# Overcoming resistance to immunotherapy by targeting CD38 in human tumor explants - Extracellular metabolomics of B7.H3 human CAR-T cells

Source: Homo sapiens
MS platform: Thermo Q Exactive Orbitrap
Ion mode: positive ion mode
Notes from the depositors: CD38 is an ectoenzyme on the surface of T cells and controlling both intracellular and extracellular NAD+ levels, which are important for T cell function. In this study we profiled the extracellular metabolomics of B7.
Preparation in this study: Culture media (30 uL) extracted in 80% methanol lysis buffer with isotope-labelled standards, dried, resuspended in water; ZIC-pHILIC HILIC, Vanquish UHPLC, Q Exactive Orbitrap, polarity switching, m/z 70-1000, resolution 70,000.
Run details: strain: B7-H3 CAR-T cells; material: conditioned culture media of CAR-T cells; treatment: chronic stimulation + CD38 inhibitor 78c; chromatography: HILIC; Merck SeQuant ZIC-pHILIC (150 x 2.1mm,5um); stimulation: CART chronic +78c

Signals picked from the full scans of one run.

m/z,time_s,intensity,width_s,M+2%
166.105,194,8.3e5,17,-
528.202,194,7.6e5,31,-
216.087,194,7.3e5,23,-
218.066,194,7.2e5,12,-
322.140,194,6.9e5,31,-
319.129,194,4.7e5,16,-
450.170,194,3.9e5,45,-
126.066,195,1.8e6,20,-
297.108,195,1.1e6,27,-
216.051,195,9.0e5,12,-
199.108,195,7.5e5,51,-
272.113,195,3.5e5,29,-
198.076,196,6.8e5,22,-
172.097,196,5.8e5,34,-
256.129,196,5.7e5,25,-
254.114,196,5.4e5,23,-
283.122,196,4.1e5,81,-
148.087,197,1.4e6,17,-
100.076,197,1.1e6,15,-
266.139,197,9.6e5,21,-
128.082,197,7.2e5,12,-
199.072,197,4.8e5,27,-
171.149,198,6.8e5,34,-
188.080,199,8.7e5,28,-
302.124,199,6.4e5,21,-
140.071,201,2.1e6,14,-
280.129,201,1.1e6,24,-
164.067,201,4.8e5,23,-
340.114,201,4.7e5,21,-
166.050,201,4.3e5,23,-
98.071,202,1.8e6,8,-
197.104,202,1.7e6,15,-
101.071,202,1.3e6,8,-
290.103,202,1.2e6,23,-
246.134,202,9.5e5,21,-
270.155,202,8.8e5,27,-
212.056,202,4.4e5,13,-
287.124,202,3.5e5,41,-
297.145,202,3.3e5,38,-
142.050,203,3.4e6,13,-
88.076,203,3.3e6,17,-
266.103,203,1.8e6,19,-
137.082,203,1.2e6,7,-
194.093,203,1.2e6,25,-
172.061,203,1.2e6,20,-
151.098,203,9.1e5,6,-
126.103,203,9.0e5,5,-
85.076,203,8.4e5,5,-
111.092,203,7.8e5,7,-
288.119,203,7.7e5,14,-
244.155,203,7.7e5,23,-
103.087,203,4.9e5,5,-
185.056,203,4.8e5,19,-
154.087,203,4.6e5,37,-
265.130,203,3.8e5,32,-
214.119,203,3.7e5,24,-
259.129,204,3.2e6,23,-
187.108,204,2.1e6,15,-
165.066,204,1.6e6,28,-
170.045,204,1.0e6,19,-
195.059,204,8.5e5,25,-
255.098,204,8.3e5,17,-
196.108,204,7.6e5,34,-
217.071,204,5.9e5,12,-
224.103,204,4.3e5,78,-
279.159,204,4.1e5,140,-
205.082,204,3.4e5,19,-
73.076,205,2.7e6,8,-
301.103,205,8.2e5,17,-
327.098,205,5.0e5,20,-
255.034,205,4.1e5,12,-
232.082,206,2.2e6,24,40
272.061,206,1.3e6,9,-
120.056,206,6.3e5,12,-
430.099,206,5.4e5,7,-
325.130,206,5.0e5,7,-
277.016,206,4.1e5,9,-
271.064,206,3.6e5,6,-
391.073,206,3.4e5,21,-
343.131,208,2.3e6,9,-
221.104,208,2.0e6,17,-
326.125,208,1.8e6,10,-
245.150,208,9.9e5,16,-
268.118,208,7.9e5,23,-
121.076,208,7.8e5,31,-
265.118,208,7.1e5,16,-
233.092,208,6.0e5,19,-
254.064,208,5.9e5,14,-
127.081,209,2.2e6,20,-
154.061,209,8.7e5,14,-
342.135,209,5.9e5,8,-
289.103,210,1.4e6,17,-
216.069,210,9.7e5,21,-
286.104,210,6.4e5,15,-
184.134,210,4.2e5,22,-
207.074,211,3.5e6,13,-
242.114,211,3.0e6,35,-
222.097,211,2.2e6,14,-
201.087,211,2.2e6,16,-
285.125,211,1.4e6,12,-
